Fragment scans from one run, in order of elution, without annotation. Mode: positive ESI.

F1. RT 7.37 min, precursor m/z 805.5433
91.0568[14%]  147.1193[8%]  298.9334[8%]  300.9484[56%]  302.9638[27%]  312.9478[6%]  314.9639[56%]  316.9432[100%]  316.9799[28%]  330.9589[54%]  334.9536[25%]  385.0414[25%]  387.0577[15%]  399.0577[15%]  401.0289[13%]  401.0832[9%]  415.0500[8%]  469.1337[15%]  471.1522[11%]  485.1765[9%]  553.2284[10%]  555.2447[12%]  569.2595[9%]  637.3221[6%]  639.3392[6%]  723.4304[14%]  737.4424[13%]  805.5530[6%]

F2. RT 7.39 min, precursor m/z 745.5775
240.9820[68%]  254.9612[100%]  254.9975[71%]  256.9768[37%]  257.0136[9%]  258.9934[12%]  268.9767[55%]  270.9923[25%]  272.9716[26%]  273.0070[8%]  274.9872[25%]  289.0027[12%]  325.0751[49%]  327.0907[10%]  339.0535[9%]  339.0914[31%]  341.1067[10%]  409.1683[27%]  411.1833[7%]  423.1839[14%]  425.2057[9%]  493.2621[16%]  495.2790[8%]  577.3565[11%]  591.3690[7%]  661.4493[11%]  663.4655[13%]  677.4821[10%]

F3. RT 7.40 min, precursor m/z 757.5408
83.0852[5%]  95.0852[6%]  240.9460[7%]  240.9836[4%]  252.9824[4%]  254.9614[51%]  254.9976[100%]  256.9769[14%]  257.0136[16%]  258.9565[6%]  268.9767[100%]  270.9927[59%]  272.9724[14%]  273.0037[10%]  274.9870[14%]  286.9872[5%]  289.0029[23%]  339.0543[8%]  339.0906[63%]  341.0694[7%]  341.1070[20%]  355.0854[14%]  359.0819[4%]  423.1847[36%]  425.1996[27%]  509.2930[47%]  741.5090[6%]  757.5308[6%]

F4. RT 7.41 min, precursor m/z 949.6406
75.0258[19%]  77.0415[25%]  79.0207[15%]  83.0851[14%]  87.0620[5%]  91.0568[100%]  93.0361[56%]  95.0154[9%]  100.0572[6%]  105.0724[38%]  114.0728[13%]  116.0519[10%]  117.0720[7%]  119.0881[11%]  129.1084[5%]  133.1037[12%]  147.1191[78%]  161.1345[6%]  165.1296[8%]  170.1347[18%]  217.1973[11%]  231.2125[6%]  315.3053[5%]  316.9433[6%]  485.1292[7%]  555.2104[6%]  863.5353[13%]  933.6117[24%]

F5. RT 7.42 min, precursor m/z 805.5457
91.0569[19%]  93.0362[8%]  298.9330[8%]  300.9486[57%]  302.9637[28%]  312.9492[6%]  314.9638[53%]  316.9443[100%]  316.9803[24%]  330.9586[51%]  334.9537[25%]  385.0418[28%]  387.0583[16%]  399.0578[19%]  401.0288[17%]  401.0760[11%]  469.1369[17%]  471.1523[11%]  483.1548[6%]  485.1758[10%]  555.2448[13%]  569.2571[9%]  637.3239[7%]  639.3409[6%]  653.3554[7%]  723.4320[12%]  737.4425[13%]  805.5391[8%]

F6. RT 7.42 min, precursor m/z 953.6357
91.0568[7%]  93.0363[3%]  105.0728[2%]  147.1189[6%]  149.0020[2%]  150.0091[5%]  200.0609[20%]  213.0698[3%]  215.0465[1%]  216.0557[2%]  254.9630[2%]  254.9971[5%]  267.1147[3%]  268.9764[4%]  270.9921[2%]  305.0226[2%]  339.0924[2%]  351.1736[2%]  371.1028[3%]  509.2473[2%]  605.2437[2%]  677.4879[2%]  867.5201[2%]  917.6157[9%]  935.6294[31%]  936.6037[2%]  953.6329[100%]

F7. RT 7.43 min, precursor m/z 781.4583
75.0259[15%]  77.0415[21%]  79.0205[10%]  83.0852[13%]  91.0569[100%]  93.0361[23%]  105.0724[40%]  114.0727[14%]  119.0876[10%]  133.1035[17%]  147.1190[95%]  161.1347[9%]  170.1348[16%]  197.0101[13%]  213.0055[24%]  214.9842[24%]  217.1971[15%]  229.0001[94%]  230.0002[13%]  232.9942[9%]  247.0107[30%]  433.2973[10%]  434.2976[15%]  555.2088[11%]  601.4801[14%]  602.4845[65%]  695.3409[9%]  765.4264[15%]

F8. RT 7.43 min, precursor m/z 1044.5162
77.0412[5%]  91.0567[14%]  91.8641[4%]  93.0362[3%]  105.0722[3%]  114.0723[3%]  137.0364[3%]  147.1189[13%]  170.1346[3%]  228.9994[6%]  371.4484[3%]  433.2946[15%]  703.5573[4%]  705.4561[3%]  1044.5164[100%]

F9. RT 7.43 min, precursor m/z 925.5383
75.0258[14%]  77.0414[18%]  79.0206[12%]  83.0852[13%]  91.0568[100%]  93.0362[27%]  105.0724[28%]  114.0727[16%]  133.1033[13%]  147.1189[90%]  161.1344[14%]  169.0338[13%]  170.1351[18%]  171.0132[11%]  217.1973[13%]  229.0002[12%]  254.9612[25%]  254.9976[46%]  268.9770[46%]  270.9923[20%]  289.0010[13%]  339.0913[12%]  360.9155[9%]  433.2956[9%]  602.4836[17%]  677.4780[17%]  699.3070[19%]  769.3782[9%]

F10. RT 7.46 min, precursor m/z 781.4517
75.0258[14%]  77.0414[16%]  79.0207[9%]  83.0853[12%]  91.0568[90%]  93.0360[24%]  105.0723[35%]  114.0726[12%]  133.1034[13%]  147.1189[99%]  170.1348[18%]  197.0100[15%]  213.0050[28%]  214.9841[24%]  217.1969[18%]  229.0001[100%]  230.0003[15%]  232.9949[12%]  247.0103[32%]  281.1042[11%]  433.2955[9%]  434.2972[16%]  555.2067[15%]  601.4831[17%]  602.4852[67%]  695.3444[9%]  748.5577[7%]  765.4229[18%]

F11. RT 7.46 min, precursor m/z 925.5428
75.0257[12%]  77.0415[20%]  79.0210[9%]  83.0851[13%]  91.0568[100%]  93.0361[24%]  105.0723[33%]  114.0725[14%]  119.0883[10%]  133.1035[11%]  147.1189[90%]  161.1351[9%]  169.0337[14%]  170.1347[17%]  171.0132[11%]  228.9999[13%]  254.9618[25%]  254.9983[43%]  268.9770[42%]  270.9922[24%]  272.9730[10%]  289.0038[10%]  339.0924[15%]  602.4819[15%]  615.2102[9%]  629.2296[9%]  677.4787[19%]  699.2965[11%]

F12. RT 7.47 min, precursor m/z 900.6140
91.0568[9%]  147.1190[13%]  197.0103[7%]  213.0055[12%]  214.9841[14%]  229.0001[41%]  240.9813[9%]  247.0109[10%]  254.9610[12%]  254.9975[7%]  256.9768[5%]  267.0883[10%]  268.9770[6%]  281.1034[8%]  283.0831[7%]  297.0986[6%]  299.0774[6%]  307.2103[6%]  325.0760[12%]  339.0919[7%]  409.1688[9%]  433.2957[100%]  493.2661[7%]  509.2923[10%]  577.3907[5%]  579.3705[15%]  705.4559[5%]  900.6009[24%]

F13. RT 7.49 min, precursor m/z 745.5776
240.9820[61%]  254.9615[100%]  254.9977[70%]  256.9770[37%]  257.0120[8%]  258.9922[15%]  268.9769[46%]  270.9925[22%]  272.9719[23%]  273.0074[7%]  274.9874[29%]  289.0030[10%]  325.0754[49%]  327.0919[9%]  339.0534[8%]  339.0915[27%]  341.0732[8%]  341.1010[7%]  409.1688[27%]  411.1850[8%]  423.1847[12%]  425.2051[10%]  493.2617[15%]  495.2759[9%]  577.3544[11%]  661.4497[10%]  663.4628[11%]  677.4794[10%]

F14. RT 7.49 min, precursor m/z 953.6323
91.0567[5%]  93.0364[3%]  147.1187[5%]  150.0090[4%]  200.0609[20%]  215.0490[2%]  216.0564[2%]  233.0591[2%]  254.9615[2%]  254.9965[4%]  267.1150[2%]  268.9770[4%]  270.9924[3%]  271.1435[2%]  281.1302[2%]  283.1093[3%]  289.0006[2%]  305.0217[3%]  333.1615[2%]  339.0891[2%]  351.1736[3%]  398.7610[1%]  456.3436[2%]  661.3698[2%]  677.4818[2%]  917.6174[9%]  935.6278[37%]  953.6315[100%]

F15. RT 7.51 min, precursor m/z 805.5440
91.0567[14%]  93.0361[7%]  147.1188[8%]  298.9306[10%]  300.9485[59%]  302.9639[30%]  314.9640[52%]  316.9433[100%]  316.9799[24%]  330.9587[58%]  334.9541[24%]  385.0423[23%]  387.0574[18%]  399.0571[20%]  401.0288[13%]  401.0751[9%]  415.0527[8%]  469.1342[18%]  471.1502[12%]  483.1505[7%]  485.1777[11%]  553.2303[8%]  555.2449[12%]  569.2617[9%]  637.3220[7%]  723.4335[18%]  737.4434[12%]  805.5407[9%]

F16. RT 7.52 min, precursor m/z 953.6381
91.0567[5%]  93.0358[3%]  147.1188[3%]  149.0020[2%]  150.0089[6%]  199.0525[2%]  200.0607[26%]  213.0681[2%]  214.0394[2%]  215.0477[3%]  216.0558[2%]  229.0005[2%]  233.0578[2%]  254.9975[4%]  268.9772[4%]  270.9930[3%]  281.1306[5%]  283.1097[3%]  305.0226[4%]  333.1607[2%]  371.1031[2%]  399.1356[2%]  661.3593[3%]  677.4705[2%]  805.6255[2%]  917.6108[11%]  935.6275[43%]  953.6331[100%]

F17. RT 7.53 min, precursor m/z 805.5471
91.0568[15%]  93.0362[5%]  147.1190[5%]  298.9334[7%]  300.9482[56%]  302.9632[24%]  312.9492[6%]  314.9640[51%]  316.9433[100%]  316.9798[23%]  330.9586[53%]  334.9539[23%]  385.0418[24%]  387.0580[14%]  399.0567[18%]  401.0280[13%]  401.0748[11%]  469.1350[15%]  471.1521[13%]  483.1509[5%]  485.1657[10%]  553.2279[7%]  555.2430[11%]  569.2626[8%]  637.3218[7%]  723.4323[13%]  737.4508[14%]  805.5417[7%]

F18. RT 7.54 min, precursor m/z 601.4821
197.0108[18%]  198.9896[11%]  213.0053[32%]  214.9846[38%]  216.9991[4%]  229.0002[100%]  230.9796[8%]  231.0163[4%]  232.9952[25%]  236.0211[4%]  238.0004[3%]  247.0105[31%]  248.9896[10%]  252.0161[6%]  267.0876[7%]  281.1038[10%]  283.0821[8%]  297.0978[7%]  299.0779[5%]  435.2749[3%]  601.4808[78%]

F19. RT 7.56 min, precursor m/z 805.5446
91.0568[14%]  147.1190[7%]  298.9324[8%]  300.9486[54%]  302.9644[31%]  314.9643[52%]  316.9445[100%]  316.9802[22%]  330.9589[50%]  334.9535[24%]  385.0422[26%]  387.0588[14%]  399.0590[20%]  401.0302[15%]  401.0768[9%]  415.0518[8%]  469.1345[16%]  471.1525[11%]  483.1507[5%]  485.1760[10%]  553.2304[9%]  555.2448[11%]  569.2601[10%]  637.3225[6%]  653.3542[8%]  723.4298[16%]  737.4462[16%]  805.5402[7%]

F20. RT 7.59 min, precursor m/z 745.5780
240.9820[63%]  254.9622[100%]  254.9985[68%]  256.9778[33%]  257.0143[10%]  258.9935[17%]  268.9768[50%]  270.9923[27%]  272.9728[27%]  273.0086[8%]  274.9874[30%]  289.0025[11%]  325.0753[44%]  327.0909[11%]  339.0551[8%]  339.0924[26%]  341.0719[7%]  341.1039[7%]  409.1688[25%]  411.1835[8%]  423.1840[9%]  425.2057[8%]  493.2625[13%]  495.2774[9%]  577.3551[11%]  661.4502[12%]  663.4666[10%]  677.4822[9%]

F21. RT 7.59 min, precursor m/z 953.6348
91.0567[5%]  93.0358[2%]  105.0723[2%]  147.1190[2%]  150.0089[5%]  200.0608[21%]  213.0682[2%]  215.0483[3%]  216.0565[2%]  233.0582[2%]  254.9970[5%]  267.1144[3%]  268.9763[4%]  270.9922[1%]  281.1322[1%]  283.1102[3%]  300.1558[1%]  305.0213[2%]  339.0907[2%]  351.1715[3%]  371.1045[2%]  509.2387[2%]  661.3573[2%]  670.4176[2%]  917.6161[8%]  935.6277[43%]  937.6100[2%]  953.6332[100%]

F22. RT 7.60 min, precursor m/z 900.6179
91.0568[12%]  147.1189[17%]  197.0104[8%]  213.0056[12%]  214.9844[18%]  217.1974[5%]  229.0002[45%]  230.9804[5%]  232.9959[7%]  240.9821[11%]  247.0104[9%]  254.9610[13%]  254.9978[8%]  256.9771[5%]  267.0878[10%]  268.9778[8%]  281.1042[12%]  283.0839[10%]  297.0991[8%]  299.0792[6%]  325.0757[13%]  339.0928[7%]  409.1689[10%]  423.1857[6%]  433.2957[100%]  493.2643[6%]  577.3956[5%]  579.3708[11%]

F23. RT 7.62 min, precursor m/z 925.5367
75.0261[11%]  77.0415[24%]  79.0209[10%]  83.0852[15%]  91.0568[100%]  93.0362[30%]  105.0724[37%]  114.0726[14%]  133.1034[16%]  147.1191[92%]  161.1353[11%]  169.0338[16%]  170.1348[16%]  217.1982[11%]  228.9998[22%]  254.9623[28%]  254.9983[60%]  268.9767[60%]  270.9922[30%]  272.9721[10%]  274.9884[10%]  289.0042[10%]  339.0909[20%]  362.9323[9%]  601.4827[10%]  602.4881[18%]  677.4769[16%]  699.3027[15%]

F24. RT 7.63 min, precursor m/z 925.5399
75.0259[10%]  77.0415[21%]  79.0208[9%]  83.0851[14%]  91.0568[100%]  93.0361[26%]  105.0724[32%]  114.0727[12%]  119.0879[11%]  133.1036[11%]  147.1191[92%]  161.1345[10%]  169.0331[13%]  170.1352[13%]  171.0131[11%]  217.1972[11%]  229.0003[17%]  254.9616[25%]  254.9974[45%]  268.9765[49%]  270.9927[25%]  289.0038[12%]  339.0910[20%]  423.1851[10%]  433.2940[10%]  602.4850[12%]  677.4818[19%]  699.3043[17%]

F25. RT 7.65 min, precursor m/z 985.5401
75.0258[6%]  77.0414[11%]  79.0209[9%]  83.0852[5%]  91.0568[57%]  93.0360[15%]  105.0723[21%]  114.0728[6%]  119.0878[7%]  133.1035[7%]  147.1190[43%]  161.1347[5%]  165.1301[3%]  169.0336[8%]  170.1349[6%]  171.0130[3%]  208.8307[3%]  217.1970[6%]  231.2119[3%]  254.9627[3%]  288.7108[3%]  678.3387[3%]  689.1940[4%]  741.2599[5%]  759.2688[6%]  899.4009[4%]  969.4828[4%]  985.5503[100%]

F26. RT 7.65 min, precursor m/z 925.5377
75.0259[10%]  77.0414[20%]  83.0852[9%]  91.0568[100%]  93.0362[25%]  105.0724[32%]  114.0726[10%]  133.1034[15%]  147.1191[84%]  169.0338[11%]  170.1349[15%]  171.0133[15%]  217.1968[10%]  229.0003[16%]  231.2131[8%]  254.9617[19%]  254.9975[42%]  256.9774[8%]  257.0136[8%]  268.9771[37%]  270.9921[17%]  339.0915[13%]  433.2952[11%]  434.2989[8%]  601.4791[11%]  602.4882[15%]  677.4825[17%]  699.3031[17%]

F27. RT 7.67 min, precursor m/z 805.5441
91.0569[15%]  93.0362[6%]  147.1190[7%]  300.9487[57%]  302.9639[26%]  312.9478[6%]  314.9639[48%]  316.9442[100%]  316.9799[20%]  330.9591[51%]  334.9537[25%]  385.0416[28%]  387.0579[17%]  399.0570[19%]  401.0291[16%]  401.0756[9%]  469.1347[16%]  471.1517[10%]  485.1661[9%]  553.2281[9%]  555.2460[8%]  569.2626[9%]  637.3225[7%]  653.3493[7%]  721.4210[7%]  723.4327[16%]  737.4426[14%]  805.5530[9%]

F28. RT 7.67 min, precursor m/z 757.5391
81.0695[4%]  95.0849[6%]  229.0003[7%]  240.9465[5%]  254.9613[49%]  254.9977[100%]  256.9759[15%]  257.0140[9%]  258.9560[7%]  268.9477[5%]  268.9767[96%]  270.9927[54%]  272.9715[12%]  273.0081[9%]  274.9867[13%]  289.0024[23%]  339.0533[7%]  339.0905[66%]  341.0696[5%]  341.1063[18%]  355.0870[9%]  357.1017[4%]  423.1838[49%]  425.1994[32%]  509.2935[63%]  689.5991[5%]  741.5065[7%]  757.5369[14%]

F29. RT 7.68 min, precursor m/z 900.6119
91.0568[7%]  147.1196[11%]  197.0104[8%]  213.0047[11%]  214.9843[15%]  229.0005[38%]  232.9948[6%]  240.9818[9%]  247.0110[12%]  254.9610[11%]  254.9979[9%]  267.0880[10%]  268.9771[7%]  281.1049[12%]  283.0835[6%]  299.0753[5%]  325.0744[15%]  339.0919[7%]  409.1696[10%]  411.1844[4%]  423.1864[4%]  433.2958[100%]  493.2605[8%]  495.2811[4%]  509.2963[10%]  577.3917[5%]  579.3710[14%]  900.6039[45%]

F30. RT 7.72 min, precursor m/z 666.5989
90.9761[5%]  153.0024[9%]  155.0181[21%]  171.0130[100%]  178.0342[2%]  194.0287[7%]  391.3036[21%]  407.2991[4%]  643.5845[19%]

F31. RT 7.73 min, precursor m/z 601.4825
89.0590[5%]  90.9760[22%]  175.1234[2%]  197.0109[17%]  198.9893[12%]  213.0054[30%]  214.9846[45%]  229.0000[100%]  230.9795[9%]  232.9955[23%]  247.0106[36%]  248.9896[12%]  252.0149[4%]  267.0877[9%]  281.1042[13%]  283.0837[8%]  297.0983[3%]  299.0778[5%]  557.6575[3%]  601.4819[90%]

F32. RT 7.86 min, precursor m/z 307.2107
84.9593[3%]  90.8992[2%]  120.8864[2%]  121.9650[3%]  153.0025[8%]  155.0183[20%]  166.0005[3%]  171.0130[100%]  194.0282[5%]  221.0997[4%]  223.1165[14%]  239.1114[43%]  255.8808[7%]  260.8803[9%]  263.1392[3%]  278.8948[4%]  283.8719[4%]  307.2103[32%]

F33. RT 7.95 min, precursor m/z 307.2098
153.0025[10%]  155.0180[18%]  171.0128[100%]  194.0281[3%]  221.1013[3%]  223.1167[12%]  224.9776[4%]  239.1115[37%]  255.8787[6%]  262.1271[2%]  307.2101[31%]

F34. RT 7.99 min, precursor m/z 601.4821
197.0107[19%]  198.9898[10%]  213.0054[32%]  214.9843[41%]  229.0002[100%]  230.9798[10%]  232.9942[25%]  247.0105[30%]  248.9901[12%]  267.0882[11%]  281.1032[9%]  283.0838[8%]  290.6805[3%]  297.0989[6%]  328.3035[3%]  404.2082[3%]  601.4825[80%]

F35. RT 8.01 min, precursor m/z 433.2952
105.1430[3%]  157.1112[3%]  197.0100[15%]  198.9892[12%]  213.0052[31%]  214.9842[43%]  217.0008[4%]  229.0000[100%]  230.9794[9%]  231.0148[5%]  232.9950[24%]  247.0104[35%]  248.8983[4%]  248.9895[13%]  267.0865[15%]  271.7137[4%]  281.1037[18%]  283.0830[12%]  297.0985[14%]  299.0773[10%]  317.0897[4%]  338.8385[5%]  351.1831[4%]  433.2957[63%]

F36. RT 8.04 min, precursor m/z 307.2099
153.0022[12%]  155.0180[19%]  171.0128[100%]  194.0285[2%]  221.1008[6%]  223.1166[12%]  239.1113[40%]  255.8796[3%]  307.2100[35%]

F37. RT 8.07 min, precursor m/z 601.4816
79.0079[2%]  103.9096[2%]  147.9238[2%]  197.0102[15%]  198.9895[12%]  210.9902[3%]  213.0049[25%]  214.9844[35%]  228.9999[100%]  230.9792[8%]  231.0148[5%]  232.9951[18%]  247.0104[37%]  248.9901[8%]  267.0888[8%]  281.1042[9%]  283.0831[5%]  297.0978[8%]  299.0785[4%]  418.4397[3%]  449.2914[3%]  517.8172[2%]  601.4822[80%]

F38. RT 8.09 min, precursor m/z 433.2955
186.9177[2%]  197.0104[17%]  198.9893[12%]  210.9886[3%]  213.0050[31%]  214.9842[37%]  229.0001[100%]  230.9789[9%]  231.0159[5%]  232.9951[27%]  247.0107[37%]  248.9909[9%]  267.0882[17%]  281.1039[15%]  283.0830[12%]  297.0974[12%]  299.0783[11%]  324.2328[2%]  351.1811[4%]  433.2957[60%]

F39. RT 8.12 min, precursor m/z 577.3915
195.7952[6%]  240.9818[78%]  254.9621[100%]  254.9981[76%]  256.9771[46%]  257.0136[11%]  258.9564[7%]  258.9939[17%]  268.9771[40%]  270.9930[26%]  272.9722[23%]  274.9872[30%]  289.0031[8%]  325.0756[66%]  327.0924[10%]  339.0571[13%]  339.0905[31%]  341.0709[14%]  341.1090[17%]  382.3405[7%]  409.1688[49%]  411.1848[19%]  423.1849[18%]  425.2024[8%]  444.7147[6%]  493.2616[27%]  495.2790[19%]  509.2946[15%]

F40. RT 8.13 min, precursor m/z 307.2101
153.0023[11%]  155.0180[19%]  171.0128[100%]  194.0283[2%]  221.1009[5%]  223.1166[14%]  239.1113[40%]  255.8795[3%]  289.1982[3%]  307.2098[31%]

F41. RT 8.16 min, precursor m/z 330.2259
153.0025[12%]  155.0179[19%]  171.0128[100%]  221.1010[6%]  223.1167[10%]  237.9063[5%]  239.1115[40%]  265.8733[3%]  265.9021[3%]  283.8815[2%]  289.1994[3%]  307.2102[25%]

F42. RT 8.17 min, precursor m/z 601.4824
103.1257[3%]  115.1030[2%]  163.1284[3%]  197.0101[17%]  198.9899[11%]  201.8514[3%]  213.0052[32%]  214.9844[43%]  216.9992[3%]  229.0002[100%]  230.9788[7%]  231.0160[4%]  232.9947[23%]  247.0104[40%]  248.9895[10%]  267.0888[11%]  281.1030[12%]  283.0828[7%]  297.0987[7%]  318.6821[3%]  406.4532[3%]  435.2705[4%]  458.1614[3%]  601.4824[81%]

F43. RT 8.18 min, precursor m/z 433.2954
197.0105[19%]  198.9898[11%]  210.9894[3%]  213.0050[29%]  214.9844[42%]  217.0008[3%]  229.0001[100%]  230.9803[7%]  231.0159[5%]  232.9947[27%]  247.0104[37%]  248.9901[10%]  252.0145[2%]  267.0883[16%]  281.1036[22%]  283.0821[13%]  297.0975[14%]  299.0772[8%]  317.0885[3%]  351.1823[4%]  433.2958[69%]

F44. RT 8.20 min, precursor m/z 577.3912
240.9819[69%]  254.9612[100%]  254.9975[65%]  256.9768[34%]  257.0142[9%]  258.9568[6%]  258.9910[7%]  268.9764[45%]  270.9921[22%]  272.9720[16%]  273.0066[9%]  274.9872[25%]  289.0024[14%]  325.0748[70%]  327.0916[16%]  339.0555[9%]  339.0910[37%]  341.0682[11%]  341.1060[11%]  355.0880[7%]  409.1679[45%]  411.1839[19%]  423.1836[21%]  425.1989[18%]  427.1028[6%]  493.2617[34%]  495.2763[22%]  509.2922[8%]

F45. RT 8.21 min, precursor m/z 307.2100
153.0024[11%]  155.0181[20%]  171.0129[100%]  221.1013[6%]  223.1167[12%]  239.1115[44%]  255.8792[2%]  289.1999[2%]  307.2101[33%]

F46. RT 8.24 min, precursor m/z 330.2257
153.0023[11%]  155.0181[17%]  171.0128[100%]  194.0292[3%]  221.1010[5%]  223.1166[12%]  237.9059[4%]  239.1115[41%]  265.8723[3%]  265.9015[3%]  289.2007[3%]  307.2100[26%]

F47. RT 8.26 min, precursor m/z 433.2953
197.0102[19%]  198.9895[8%]  213.0051[29%]  214.9842[43%]  216.9992[2%]  228.9999[100%]  230.9797[8%]  231.0153[5%]  232.9948[28%]  247.0104[35%]  248.9890[10%]  267.0880[19%]  281.1032[21%]  283.0824[15%]  297.0979[11%]  299.0778[7%]  301.0917[3%]  317.0878[3%]  351.1809[5%]  433.2952[62%]

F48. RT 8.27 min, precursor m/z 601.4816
197.0110[14%]  198.9895[8%]  213.0049[27%]  214.9844[43%]  217.0001[3%]  229.0000[100%]  230.9790[7%]  231.0161[3%]  232.9949[22%]  247.0102[34%]  248.9895[9%]  267.0880[8%]  281.1028[11%]  283.0827[9%]  297.1002[5%]  299.0774[4%]  336.1081[2%]  601.4826[81%]

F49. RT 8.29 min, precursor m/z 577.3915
240.9819[69%]  254.9612[100%]  254.9974[64%]  256.9766[40%]  257.0122[8%]  258.9562[5%]  258.9925[17%]  268.9768[42%]  270.9923[22%]  272.9714[24%]  273.0063[8%]  274.9868[30%]  289.0029[10%]  325.0752[76%]  327.0908[12%]  339.0546[5%]  339.0909[32%]  341.0688[12%]  341.1072[9%]  343.0858[7%]  355.0856[6%]  409.1689[46%]  411.1838[17%]  423.1831[21%]  425.1994[10%]  493.2636[24%]  495.2766[17%]  509.2948[11%]

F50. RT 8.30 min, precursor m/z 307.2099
153.0023[11%]  155.0180[17%]  171.0128[100%]  221.1010[5%]  223.1167[12%]  239.1114[38%]  289.1992[3%]  307.2100[30%]

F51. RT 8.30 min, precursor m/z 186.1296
75.0258[14%]  77.0050[7%]  79.0206[35%]  80.9998[5%]  83.0850[2%]  84.9592[15%]  85.9628[2%]  93.0360[41%]  95.0153[24%]  96.9945[3%]  102.9697[2%]  107.0515[10%]  121.0670[5%]  121.9653[2%]  127.0927[2%]  135.0826[2%]  145.1033[21%]  162.9907[6%]  163.1138[100%]  181.1242[8%]  186.1295[6%]

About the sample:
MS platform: Q Exactive
Study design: Melon seeds were treated with Bacillus subtilis or purified extracellular matrix components (TasA, fengycin) and the metabolome of the resulting radicles was profiled by untargeted LC-MS/MS. The design compares treated radicles with water-treated controls.
Run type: pooled QC
Dataset: Bacterized roots 3 (missing samples)
